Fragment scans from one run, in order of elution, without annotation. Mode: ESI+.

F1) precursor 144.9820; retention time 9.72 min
m/z (Th);I
102.941;16
103.958;12
121.967;100
133.973;9
144.981;78

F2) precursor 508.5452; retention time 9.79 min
m/z (Th);I
222.979;8
256.260;17
281.297;15
282.265;15
282.296;9
283.291;8
320.296;8
450.229;9
459.943;8
508.541;100

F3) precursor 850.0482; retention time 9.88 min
m/z (Th);I
245.933;20
256.967;15
359.053;15
429.095;16
445.109;20
469.948;15
569.374;28
808.007;100
809.018;28
850.055;42

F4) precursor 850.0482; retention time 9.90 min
m/z (Th);I
246.983;15
249.901;11
277.073;14
372.739;11
455.326;11
517.152;13
675.913;14
675.975;19
808.001;100
808.997;11

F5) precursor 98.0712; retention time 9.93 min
m/z (Th);I
97.068;18
97.082;24
98.071;100
98.205;4

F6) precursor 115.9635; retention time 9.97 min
m/z (Th);I
104.953;8
110.954;4
115.963;100

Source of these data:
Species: Staphylococcus epidermidis
Acquired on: maXis
Preparation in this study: Cultures in Tryptic Soy Broth, freeze-thawed to lyse cells, supernatant cleaned with Phree phospholipid removal plate using methanol, dried, resuspended in methanol with internal standard; LC-MS/MS on maXis qTOF.
Sample: extract: methanol; setting: healthy human skin isolate; material: bacterial culture supernatant extract; medium: Tryptic Soy Broth
Dataset: Staphylococcus healthy skin isolates
